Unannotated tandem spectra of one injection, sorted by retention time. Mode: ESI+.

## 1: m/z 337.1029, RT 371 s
132.9607:0.06 | 207.1003:0.11 | 281.9198:0.08 | 289.9175:0.08 | 294.9210:0.19 | 299.9082:0.06 | 306.3806:0.07 | 307.1229:0.07 | 308.9070:0.17 | 312.9344:0.10 | 324.8999:0.06 | 332.8940:0.06 | 335.2224:0.10 | 337.1032:1.00

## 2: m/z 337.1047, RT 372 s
174.9700:0.05 | 186.8827:0.05 | 229.0833:0.05 | 245.9319:0.07 | 267.9052:0.08 | 279.9082:0.05 | 293.9378:0.06 | 294.9156:0.10 | 300.8967:0.06 | 308.9122:0.08 | 312.9296:0.05 | 313.9245:0.11 | 335.2126:0.07 | 337.1054:1.00

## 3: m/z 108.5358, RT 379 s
87.0052:0.45 | 89.5052:0.10 | 95.0086:0.04 | 95.5109:0.08 | 98.5125:1.00

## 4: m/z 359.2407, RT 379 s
158.9621:0.09 | 262.9644:0.10 | 277.1435:0.10 | 285.8690:0.12 | 286.2099:0.09 | 290.8929:0.10 | 302.0314:0.11 | 302.7467:0.17 | 312.2159:0.11 | 312.9297:0.10 | 331.1037:0.11 | 332.8752:0.11 | 348.8978:0.11 | 359.2390:1.00

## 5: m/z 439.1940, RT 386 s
219.0729:0.14 | 290.9053:0.08 | 332.8625:0.07 | 337.7091:0.08 | 359.1703:0.07 | 361.1387:0.08 | 377.7206:0.07 | 391.1618:0.12 | 394.1935:0.09 | 399.9548:0.09 | 419.8407:0.07 | 432.1804:0.10 | 437.1878:0.25 | 439.1921:1.00

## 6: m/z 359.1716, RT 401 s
97.0279:0.08 | 150.0386:0.09 | 156.0312:0.09 | 177.0102:0.08 | 191.0376:0.08 | 235.8559:0.08 | 271.9268:0.09 | 278.1565:0.11 | 311.8949:0.08 | 317.3907:0.08 | 319.8943:0.09 | 320.8891:0.10 | 353.1639:0.16 | 359.1707:1.00

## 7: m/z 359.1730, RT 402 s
141.1133:0.12 | 152.9829:0.12 | 156.0331:0.36 | 197.1236:0.17 | 260.9259:0.13 | 278.1486:0.26 | 303.1777:0.19 | 307.8933:0.12 | 327.1797:0.13 | 338.8896:0.16 | 340.9142:0.13 | 350.3621:0.12 | 352.9179:0.16 | 359.1738:1.00

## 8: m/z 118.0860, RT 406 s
76.9336:0.05 | 96.5142:0.06 | 118.0845:1.00

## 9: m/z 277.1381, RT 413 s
99.9859:0.14 | 107.0844:0.09 | 116.9718:0.09 | 147.0303:0.27 | 156.0364:0.32 | 207.1295:0.09 | 231.9277:0.14 | 234.9475:0.17 | 248.9467:0.10 | 252.9527:0.17 | 264.0706:0.13 | 271.9605:0.09 | 274.0700:0.09 | 277.1371:1.00

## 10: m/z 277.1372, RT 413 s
127.0328:0.06 | 131.0025:0.08 | 147.0291:0.06 | 156.0346:0.13 | 169.9332:0.06 | 177.0263:0.07 | 198.9615:0.08 | 221.1087:0.05 | 226.9398:0.06 | 234.9481:0.19 | 252.9319:0.08 | 253.0118:0.12 | 257.9644:0.09 | 277.1383:1.00

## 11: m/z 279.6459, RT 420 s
80.9476:0.54 | 104.1062:0.66 | 136.9311:0.54 | 183.0098:0.54 | 198.9633:0.83 | 200.9476:0.68 | 212.9548:0.53 | 213.9234:1.00 | 216.9755:0.78 | 231.8804:0.58 | 231.9278:0.51 | 248.9511:0.51 | 254.9215:0.51 | 261.0137:0.51

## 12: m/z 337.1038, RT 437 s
229.0457:0.08 | 252.8713:0.11 | 277.0420:0.08 | 278.8951:0.07 | 283.0137:0.10 | 297.1603:0.07 | 298.3507:0.07 | 308.9097:0.07 | 310.9106:0.15 | 312.9304:0.10 | 313.1344:0.10 | 314.1359:0.14 | 315.6822:0.11 | 337.1036:1.00

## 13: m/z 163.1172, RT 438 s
105.0336:0.04 | 106.0632:0.11 | 107.0881:0.07 | 120.0440:0.05 | 121.0884:0.14 | 131.0524:0.05 | 134.1006:0.07 | 140.0282:0.05 | 141.0265:0.08 | 141.0914:0.06 | 148.0780:0.04 | 149.1184:0.17 | 163.1172:1.00

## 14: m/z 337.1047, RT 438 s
158.0408:0.11 | 254.8763:0.10 | 259.9038:0.10 | 263.1506:0.11 | 296.9131:0.13 | 297.9069:0.12 | 298.9615:0.14 | 308.9127:0.09 | 312.9252:0.12 | 320.9352:0.12 | 324.1997:0.11 | 329.1588:0.16 | 334.8855:0.09 | 337.1026:1.00

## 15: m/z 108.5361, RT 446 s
87.0034:1.00 | 94.0116:0.62 | 96.0097:0.77 | 105.0124:0.85

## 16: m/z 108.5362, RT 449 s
87.0061:0.13 | 88.0094:0.13 | 96.0089:0.11 | 97.4318:0.07 | 97.7388:0.05 | 98.5103:1.00

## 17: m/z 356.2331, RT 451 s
184.1411:0.11 | 193.9380:0.12 | 263.2344:0.09 | 264.2459:0.10 | 286.0139:0.12 | 303.1859:0.10 | 320.2552:1.00 | 331.0440:0.09 | 331.8897:0.13 | 336.2107:0.10 | 343.0484:0.12 | 345.8889:0.10 | 346.0941:0.15 | 356.2293:0.72

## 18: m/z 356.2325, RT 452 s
81.0693:0.07 | 260.9142:0.07 | 263.2401:0.19 | 284.0537:0.09 | 288.9214:0.16 | 299.9033:0.09 | 320.2551:1.00 | 321.2558:0.24 | 331.4008:0.14 | 332.0519:0.07 | 335.8320:0.08 | 349.0669:0.09 | 354.1813:0.10 | 356.2346:0.73

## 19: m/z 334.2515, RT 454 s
109.1044:0.18 | 111.0799:0.27 | 121.0998:0.33 | 161.1309:0.18 | 245.2237:0.32 | 263.2397:0.55 | 267.9078:0.20 | 280.2626:1.00 | 281.2607:0.34 | 282.2682:0.23 | 300.2367:0.20 | 313.0463:0.17 | 316.2384:0.44 | 317.2455:0.25

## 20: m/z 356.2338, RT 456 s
173.1313:0.04 | 245.0385:0.05 | 248.9407:0.04 | 317.2269:0.05 | 318.8924:0.05 | 320.2570:1.00 | 321.2587:0.09 | 330.9259:0.08 | 331.2140:0.05 | 332.9032:0.05 | 337.2508:0.05 | 350.0432:0.05 | 354.1050:0.05 | 356.2314:0.86

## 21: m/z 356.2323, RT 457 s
142.1693:0.14 | 261.8784:0.15 | 269.9201:0.14 | 272.1720:0.12 | 294.8914:0.13 | 296.8839:0.12 | 301.8963:0.22 | 303.6701:0.14 | 305.8581:0.12 | 320.2557:1.00 | 321.2540:0.21 | 331.0446:0.12 | 332.4134:0.14 | 334.9050:0.13

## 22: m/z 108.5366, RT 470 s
85.9727:0.04 | 87.0037:0.15 | 96.0075:0.18 | 98.5109:1.00

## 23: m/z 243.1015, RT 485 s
131.0524:0.26 | 159.0359:0.21 | 167.0855:0.18 | 171.0864:0.18 | 173.0547:0.25 | 188.0405:0.11 | 189.0576:1.00 | 193.0586:0.20 | 199.0379:0.15 | 201.0581:0.56 | 207.0022:0.11 | 215.0719:0.11 | 227.0813:0.20 | 231.9227:0.13

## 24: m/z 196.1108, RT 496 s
104.9535:0.14 | 131.0008:0.17 | 149.0119:0.39 | 156.9628:0.20 | 161.0371:0.49 | 170.0417:0.29 | 171.0281:0.14 | 172.9807:0.15 | 174.9729:1.00 | 179.0415:0.16 | 181.0855:0.15 | 192.9757:0.19 | 193.0573:0.61 | 196.1111:0.50

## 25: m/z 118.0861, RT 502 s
98.9614:0.04 | 118.0862:1.00

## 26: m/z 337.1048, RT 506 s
83.0870:0.09 | 86.1053:0.12 | 119.0889:0.12 | 139.1489:0.09 | 255.8837:0.07 | 272.8831:0.07 | 290.8872:0.07 | 290.9662:0.07 | 295.8697:0.10 | 295.9199:0.07 | 305.0836:0.07 | 308.8997:0.07 | 309.9037:0.08 | 337.1075:1.00

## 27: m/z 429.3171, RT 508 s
153.1257:0.11 | 254.8808:0.12 | 299.8899:0.13 | 331.8653:0.13 | 345.4172:0.13 | 380.8464:0.16 | 383.4684:0.13 | 388.0826:0.17 | 390.8607:0.15 | 398.9034:0.11 | 409.8810:0.11 | 412.2196:0.20 | 420.3637:0.11 | 429.3218:1.00

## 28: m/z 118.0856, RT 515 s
116.9639:0.05 | 117.9696:0.07 | 118.0865:1.00 | 118.1192:0.08

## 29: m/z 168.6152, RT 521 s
83.0485:0.44 | 84.9605:1.00 | 124.1170:0.38 | 140.9043:0.35 | 143.9968:0.44 | 155.9713:0.38 | 157.0998:0.56 | 165.9977:0.71

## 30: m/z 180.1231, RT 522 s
131.0009:0.14 | 144.9760:0.14 | 154.1095:0.28 | 155.0889:0.17 | 158.9640:0.15 | 168.8488:0.14 | 177.8327:0.34 | 178.1218:1.00

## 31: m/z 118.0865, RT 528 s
76.9281:0.06 | 118.0858:1.00

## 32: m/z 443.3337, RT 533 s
233.1404:0.06 | 260.9166:0.07 | 272.1256:0.07 | 288.8373:0.06 | 339.0439:0.07 | 340.3612:0.08 | 367.8384:0.07 | 403.1880:0.13 | 404.1811:0.06 | 408.0072:0.06 | 409.3657:0.08 | 430.8070:0.08 | 441.3201:0.08 | 443.3371:1.00

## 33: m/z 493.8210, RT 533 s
234.1269:0.07 | 283.1640:0.04 | 295.1024:0.04 | 297.7882:0.04 | 337.1966:0.04 | 360.7471:0.04 | 366.7274:0.04 | 367.2282:0.04 | 389.2479:0.04 | 394.7774:0.05 | 438.3284:0.04 | 454.8150:0.04 | 462.3577:0.04 | 493.8195:1.00

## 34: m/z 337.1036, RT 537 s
143.0845:0.10 | 146.0668:0.10 | 171.0339:0.10 | 207.0310:0.08 | 213.0520:0.12 | 266.9480:0.09 | 267.8864:0.12 | 273.1081:0.09 | 296.8773:0.10 | 314.1163:0.11 | 317.1789:0.09 | 327.0154:0.10 | 335.2153:0.12 | 337.1064:1.00

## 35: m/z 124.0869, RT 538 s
84.9618:0.17 | 124.0868:1.00

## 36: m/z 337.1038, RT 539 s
123.1152:0.09 | 139.0455:0.11 | 155.1049:0.09 | 191.0038:0.11 | 228.0635:0.12 | 230.9226:0.10 | 244.9438:0.11 | 269.2269:0.15 | 308.9082:0.17 | 314.1946:0.12 | 317.1179:0.10 | 323.3887:0.11 | 335.1927:0.15 | 337.1081:1.00

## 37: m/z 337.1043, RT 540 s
119.0163:0.09 | 127.0677:0.08 | 257.9072:0.11 | 260.9784:0.07 | 288.8674:0.08 | 300.9076:0.12 | 303.8873:0.09 | 309.8958:0.08 | 310.2295:0.09 | 311.8803:0.09 | 312.8961:0.08 | 314.2321:0.14 | 314.9023:0.10 | 337.1034:1.00

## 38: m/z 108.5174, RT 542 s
87.0058:1.00 | 96.0080:0.64 | 97.1099:0.22 | 98.0185:0.16

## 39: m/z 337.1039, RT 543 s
203.1103:0.08 | 212.9292:0.08 | 231.0021:0.11 | 232.0533:0.09 | 248.9370:0.09 | 272.2039:0.08 | 275.1732:0.09 | 277.1704:0.11 | 308.9095:0.16 | 314.1393:0.10 | 315.1124:0.12 | 333.8930:0.09 | 335.1467:0.17 | 337.1050:1.00

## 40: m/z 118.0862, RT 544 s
96.9993:0.13 | 118.0858:1.00

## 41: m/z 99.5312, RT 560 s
88.0042:1.00 | 97.0300:0.73 | 98.0105:0.39

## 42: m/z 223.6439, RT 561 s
85.0989:0.15 | 139.1140:0.11 | 155.9693:0.12 | 160.9318:0.17 | 163.0927:0.15 | 165.1631:0.14 | 172.1227:0.12 | 184.9706:0.11 | 188.9461:0.14 | 201.0006:0.11 | 203.1292:0.31 | 212.1368:1.00 | 212.9167:0.12 | 221.1407:0.15

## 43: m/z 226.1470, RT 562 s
85.1026:0.11 | 97.0994:0.06 | 111.1164:0.07 | 130.9989:0.20 | 148.0402:0.07 | 149.0104:0.34 | 166.0825:0.06 | 167.0247:0.24 | 175.0350:0.08 | 180.0155:0.06 | 203.1279:0.53 | 212.0818:0.06 | 212.1118:0.07 | 212.1377:1.00

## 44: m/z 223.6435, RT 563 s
83.0832:0.16 | 117.9754:0.16 | 130.9956:0.20 | 149.0116:0.51 | 163.9003:0.17 | 179.1310:0.91 | 181.1348:0.18 | 188.1341:0.97 | 190.1346:1.00 | 191.1356:0.25 | 199.1360:0.25 | 200.9733:0.20 | 203.1304:0.17 | 212.1003:0.19

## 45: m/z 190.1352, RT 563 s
95.0849:0.30 | 119.9548:0.30 | 121.9696:0.33 | 136.1205:0.34 | 150.1105:0.28 | 168.0096:0.24 | 187.9739:0.36 | 188.0263:0.39 | 188.1431:0.46 | 190.1337:1.00

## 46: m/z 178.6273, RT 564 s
107.0838:0.78 | 159.0396:1.00 | 166.0499:0.93 | 169.8068:0.59

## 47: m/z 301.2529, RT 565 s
83.0869:0.02 | 109.1032:0.02 | 170.1226:0.03 | 179.1288:0.06 | 188.1348:0.06 | 202.0743:0.05 | 252.3052:0.02 | 258.1355:0.03 | 265.2577:0.02 | 270.1414:0.02 | 282.2779:0.11 | 283.2816:0.05 | 294.1695:0.02 | 301.2516:1.00

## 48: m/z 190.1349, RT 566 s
88.9560:0.33 | 131.0431:0.20 | 137.0264:0.30 | 174.0182:0.31 | 175.0815:0.13 | 178.7834:0.42 | 179.1283:1.00 | 184.1666:0.22 | 186.0794:0.29 | 188.1341:0.69 | 190.1357:0.38

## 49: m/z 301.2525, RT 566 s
111.1172:0.02 | 166.9525:0.02 | 170.1228:0.03 | 177.0322:0.02 | 179.1289:0.04 | 184.0649:0.02 | 188.1348:0.07 | 196.1298:0.02 | 254.1443:0.02 | 258.1379:0.02 | 265.2549:0.02 | 282.2779:0.10 | 283.2851:0.03 | 301.2530:1.00

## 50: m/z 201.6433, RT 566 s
120.0833:0.06 | 161.1207:0.11 | 169.8065:0.08 | 170.1198:0.14 | 179.0998:0.07 | 179.1288:0.55 | 180.2018:0.08 | 181.1348:0.23 | 184.0655:0.18 | 187.8091:0.06 | 188.1350:1.00 | 190.1353:0.50 | 199.1403:0.28 | 200.1077:0.07

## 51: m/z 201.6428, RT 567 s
166.0668:0.11 | 169.8118:0.13 | 173.8550:0.11 | 178.7883:0.17 | 178.8248:0.13 | 179.1289:0.88 | 180.9549:0.09 | 181.1361:0.14 | 186.9383:0.09 | 188.1353:0.71 | 190.0457:0.10 | 190.0974:0.11 | 190.1376:1.00 | 199.1413:0.13

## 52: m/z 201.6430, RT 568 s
137.9600:0.39 | 143.9905:0.47 | 158.9667:0.44 | 163.0496:0.34 | 166.1476:0.35 | 168.1813:0.44 | 177.9590:0.39 | 178.8007:0.37 | 179.1355:0.53 | 188.1355:0.44 | 196.9875:0.37 | 199.1193:0.45 | 199.1421:1.00

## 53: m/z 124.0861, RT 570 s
84.0427:0.05 | 84.9590:0.11 | 100.0326:0.05 | 109.0529:0.03 | 115.9641:0.03 | 124.0852:1.00

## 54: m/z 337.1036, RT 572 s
141.0937:0.10 | 195.0465:0.12 | 216.0399:0.13 | 217.9772:0.12 | 244.1274:0.13 | 249.0649:0.12 | 259.1040:0.21 | 277.1092:0.11 | 293.0668:0.10 | 308.9056:0.13 | 313.9148:0.19 | 322.1350:0.17 | 333.9002:0.10 | 337.1024:1.00

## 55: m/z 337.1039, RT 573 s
133.0676:0.13 | 144.0308:0.11 | 176.9914:0.12 | 179.0033:0.11 | 192.8827:0.09 | 198.0456:0.09 | 214.0162:0.12 | 233.9645:0.13 | 275.1575:0.11 | 300.8260:0.12 | 308.8996:0.09 | 313.8835:0.09 | 335.1580:0.10 | 337.1071:1.00

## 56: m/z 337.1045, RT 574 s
154.9797:0.09 | 184.9427:0.09 | 185.0044:0.08 | 193.0051:0.08 | 201.0374:0.12 | 213.8810:0.10 | 229.1074:0.09 | 267.9013:0.10 | 285.8563:0.11 | 308.9127:0.15 | 311.8807:0.11 | 320.8983:0.10 | 333.1532:0.12 | 337.1031:1.00

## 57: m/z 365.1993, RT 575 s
195.2117:0.11 | 306.9024:0.17 | 308.3652:0.11 | 319.1881:0.15 | 320.9904:0.11 | 322.0234:0.09 | 323.1776:0.10 | 326.3617:0.11 | 337.1273:0.11 | 337.2037:1.00 | 338.1797:0.10 | 338.2323:0.11 | 355.2215:0.16 | 356.2496:0.15

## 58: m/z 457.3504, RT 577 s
184.8866:0.07 | 190.1747:0.07 | 260.9660:0.07 | 280.9300:0.08 | 323.8620:0.09 | 359.8626:0.08 | 368.8817:0.10 | 371.8038:0.08 | 373.1842:0.10 | 397.3093:0.10 | 426.9471:0.08 | 427.0081:0.08 | 439.2427:0.08 | 457.3522:1.00

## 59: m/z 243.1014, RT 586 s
114.9773:0.07 | 144.0046:0.09 | 159.0334:0.09 | 175.0000:0.11 | 184.0765:0.09 | 187.0415:0.06 | 189.0528:0.07 | 194.0766:0.08 | 201.0522:0.15 | 201.9402:0.07 | 202.9154:0.07 | 214.0603:0.08 | 216.9369:0.14 | 243.1005:1.00

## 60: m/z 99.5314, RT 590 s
87.0031:0.25 | 88.0046:0.63 | 88.0224:0.27 | 91.0258:0.23 | 92.9487:0.18 | 96.0094:0.26 | 97.0094:1.00 | 97.0285:0.22 | 98.0084:0.29

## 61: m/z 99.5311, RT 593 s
78.9998:0.24 | 88.0038:0.27 | 97.0094:1.00 | 97.0279:0.14 | 98.0083:0.30

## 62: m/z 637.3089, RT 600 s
227.0450:0.08 | 246.1381:0.08 | 337.0240:0.47 | 393.0875:0.33 | 405.8559:0.07 | 475.2156:0.08 | 525.1755:0.20 | 526.1812:0.19 | 527.1851:0.09 | 581.1888:0.15 | 581.2369:1.00 | 582.2481:0.31 | 583.2421:0.10 | 637.3079:0.98

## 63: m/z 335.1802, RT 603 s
80.9710:0.09 | 109.0991:0.07 | 185.0294:0.10 | 203.0235:0.11 | 221.0321:0.14 | 243.0523:0.18 | 247.0569:0.10 | 261.0593:0.12 | 279.0906:0.10 | 283.8491:0.11 | 299.1236:0.11 | 326.6778:0.09 | 331.2199:0.09 | 335.1819:1.00

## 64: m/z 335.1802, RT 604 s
141.0225:0.13 | 203.0462:0.16 | 241.2150:0.24 | 251.9118:0.16 | 261.0583:0.18 | 266.9420:0.14 | 276.1646:0.15 | 309.9034:0.12 | 313.2052:0.17 | 317.2924:0.15 | 326.6750:0.13 | 331.2077:0.27 | 331.7531:0.14 | 335.1777:1.00

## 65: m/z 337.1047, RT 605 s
117.0874:0.07 | 185.0164:0.12 | 241.2160:0.18 | 257.2468:0.07 | 261.0714:0.10 | 279.1998:0.07 | 303.7396:0.13 | 313.2011:0.22 | 314.2013:0.10 | 331.2157:0.77 | 332.2158:0.15 | 335.1732:0.09 | 335.2247:0.35 | 337.1040:1.00

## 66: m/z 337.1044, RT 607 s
78.9815:0.08 | 111.1153:0.10 | 207.0092:0.12 | 218.8860:0.10 | 239.9312:0.10 | 289.0227:0.09 | 296.8927:0.08 | 312.9086:0.09 | 313.2089:0.13 | 331.2125:0.47 | 332.2250:0.08 | 335.1840:0.09 | 335.2227:0.37 | 337.1040:1.00

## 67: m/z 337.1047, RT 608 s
110.0717:0.08 | 135.0441:0.07 | 221.8819:0.11 | 254.8637:0.09 | 263.8797:0.07 | 305.8967:0.07 | 308.8672:0.08 | 308.9038:0.15 | 310.1018:0.09 | 312.9827:0.08 | 313.2070:0.09 | 331.2154:0.12 | 332.2375:0.11 | 337.1032:1.00

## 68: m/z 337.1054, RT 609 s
107.9658:0.11 | 140.9587:0.09 | 231.8733:0.09 | 266.9476:0.09 | 276.3232:0.09 | 279.1476:0.15 | 285.0691:0.16 | 308.9019:0.13 | 310.8629:0.09 | 311.8728:0.08 | 331.2158:0.26 | 331.3737:0.15 | 335.2195:0.16 | 337.1034:1.00

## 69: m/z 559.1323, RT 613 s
167.0532:0.03 | 225.0609:0.02 | 264.8961:0.02 | 276.1623:0.02 | 287.0094:0.02 | 347.2926:0.02 | 358.0665:0.02 | 371.1055:0.03 | 373.0774:0.03 | 395.2605:0.02 | 417.3503:0.02 | 436.7780:0.02 | 498.7581:0.02 | 559.1319:1.00

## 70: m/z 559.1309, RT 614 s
223.0654:0.03 | 225.0637:0.02 | 281.2120:0.02 | 299.0576:0.03 | 349.0081:0.02 | 359.2414:0.02 | 372.0962:0.02 | 373.1002:0.06 | 375.0994:0.02 | 450.8116:0.02 | 471.3036:0.02 | 500.3576:0.02 | 551.2092:0.02 | 559.1334:1.00

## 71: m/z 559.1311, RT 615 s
112.0277:0.04 | 217.9991:0.04 | 223.0606:0.04 | 234.9304:0.04 | 345.0125:0.04 | 365.0612:0.04 | 374.1047:0.03 | 378.3131:0.06 | 424.0701:0.05 | 426.1974:0.04 | 442.2131:0.03 | 519.9656:0.05 | 524.6513:0.04 | 559.1292:1.00

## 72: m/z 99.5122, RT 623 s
86.5046:0.21 | 97.0086:1.00 | 97.0310:0.23 | 99.5120:0.72

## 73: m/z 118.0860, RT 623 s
74.9391:0.09 | 76.9331:0.08 | 81.8946:0.07 | 93.9573:0.03 | 118.0840:1.00

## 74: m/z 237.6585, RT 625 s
109.1011:0.07 | 131.0010:0.26 | 149.0127:0.31 | 154.0880:0.06 | 167.0213:0.19 | 173.9703:0.06 | 177.0529:0.06 | 208.1450:0.10 | 213.9280:0.09 | 217.1122:0.07 | 217.1473:0.60 | 217.2233:0.07 | 226.1506:1.00 | 235.1326:0.07

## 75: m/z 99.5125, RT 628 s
74.9352:0.12 | 87.0055:0.26 | 88.0040:0.31 | 92.9484:0.19 | 97.0100:1.00 | 97.0978:0.12

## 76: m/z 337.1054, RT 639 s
140.1123:0.07 | 212.2030:0.11 | 222.9730:0.07 | 229.0856:0.07 | 236.8697:0.09 | 278.8890:0.11 | 290.7936:0.07 | 310.8432:0.07 | 311.8731:0.12 | 319.0026:0.07 | 319.2992:0.09 | 332.3922:0.07 | 334.8573:0.07 | 337.1024:1.00

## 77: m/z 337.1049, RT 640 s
100.0735:0.09 | 151.1455:0.11 | 157.0714:0.12 | 237.0744:0.08 | 240.2328:0.09 | 289.0548:0.08 | 290.8904:0.11 | 292.8460:0.08 | 301.2913:0.08 | 310.8461:0.08 | 311.8690:0.08 | 319.2931:0.16 | 331.8828:0.09 | 337.1031:1.00

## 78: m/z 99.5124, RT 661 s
78.9993:0.16 | 88.0053:1.00 | 92.9500:0.25 | 96.0136:0.19 | 97.0113:0.53

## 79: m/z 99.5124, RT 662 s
87.0067:0.21 | 87.9947:0.31 | 97.0091:1.00 | 98.0010:0.16

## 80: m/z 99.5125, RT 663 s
88.0067:0.52 | 97.0091:1.00 | 98.0082:0.11

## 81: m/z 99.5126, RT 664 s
78.9957:0.13 | 87.0060:0.11 | 88.0034:0.39 | 88.0955:0.11 | 92.9481:0.06 | 97.0084:1.00 | 98.0050:0.13

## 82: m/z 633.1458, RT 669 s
91.0551:0.03 | 169.0418:0.03 | 211.9982:0.03 | 300.0633:0.06 | 301.0808:0.04 | 302.8195:0.03 | 337.2935:0.04 | 355.0711:0.03 | 371.1053:0.06 | 373.0976:0.10 | 542.8825:0.03 | 548.7966:0.03 | 549.1829:0.03 | 633.1495:1.00

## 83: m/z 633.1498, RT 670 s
223.0536:0.02 | 225.0475:0.03 | 226.0697:0.03 | 287.0073:0.02 | 288.0210:0.02 | 299.0825:0.02 | 300.0645:0.02 | 301.0651:0.02 | 355.0663:0.03 | 372.0992:0.02 | 373.1021:0.05 | 374.1138:0.02 | 447.1083:0.03 | 633.1517:1.00

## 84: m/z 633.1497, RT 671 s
101.0960:0.03 | 145.0899:0.03 | 223.0667:0.04 | 225.0452:0.03 | 301.0579:0.05 | 353.2855:0.03 | 355.0670:0.05 | 357.0641:0.06 | 371.1048:0.03 | 372.1035:0.05 | 373.0954:0.03 | 374.0933:0.03 | 448.1209:0.03 | 633.1500:1.00

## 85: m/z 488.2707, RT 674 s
171.0055:0.08 | 208.9084:0.06 | 229.1555:0.06 | 233.0376:0.11 | 237.0207:0.06 | 283.1240:0.06 | 313.2595:0.06 | 317.1835:0.16 | 335.1903:0.48 | 336.1848:0.08 | 349.1586:0.06 | 446.8440:0.06 | 485.2877:0.07 | 488.2692:1.00

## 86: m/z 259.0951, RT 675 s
163.0097:0.10 | 187.1114:0.08 | 189.0566:0.12 | 197.1961:0.07 | 205.0517:0.16 | 215.0641:0.07 | 219.0604:0.07 | 228.0389:0.06 | 229.0420:0.08 | 235.8933:0.07 | 236.8973:0.07 | 244.0819:0.07 | 256.9633:0.09 | 259.0932:1.00

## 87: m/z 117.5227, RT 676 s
94.9447:1.00 | 112.9597:0.86

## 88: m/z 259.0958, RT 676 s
151.0433:0.12 | 161.0549:0.11 | 189.0346:0.09 | 189.0616:0.15 | 201.0505:0.11 | 205.0486:0.14 | 205.0800:0.09 | 206.0567:0.11 | 213.0583:0.12 | 215.8926:0.09 | 216.0413:0.12 | 229.0508:0.19 | 243.0594:0.11 | 259.0990:1.00

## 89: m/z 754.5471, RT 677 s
80.9527:0.02 | 184.0734:0.05 | 204.8833:0.02 | 268.8212:0.02 | 269.7950:0.02 | 490.8624:0.02 | 500.3174:0.02 | 530.7659:0.02 | 673.6501:0.02 | 706.4959:0.02 | 711.9600:0.02 | 752.3937:0.02 | 752.5725:0.02 | 754.5472:1.00

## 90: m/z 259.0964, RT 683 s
83.0823:0.09 | 135.9695:0.07 | 189.0550:0.27 | 199.0617:0.10 | 205.0515:0.13 | 215.0779:0.10 | 217.0346:0.08 | 217.0844:0.08 | 219.0564:0.08 | 227.0660:0.14 | 229.0488:0.21 | 252.9483:0.12 | 253.9520:0.08 | 259.0995:1.00

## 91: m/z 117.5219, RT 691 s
76.9338:0.85 | 92.9466:0.55 | 94.9404:1.00

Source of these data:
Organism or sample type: Citrus sinensis
Instrument: maXis 4G
Preparation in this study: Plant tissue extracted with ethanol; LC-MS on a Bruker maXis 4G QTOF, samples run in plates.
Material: Budwood
Genotype: rootstock: Sour Orange
Hlb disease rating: 3
Strain: Parson Brown
Health: Sick
Study: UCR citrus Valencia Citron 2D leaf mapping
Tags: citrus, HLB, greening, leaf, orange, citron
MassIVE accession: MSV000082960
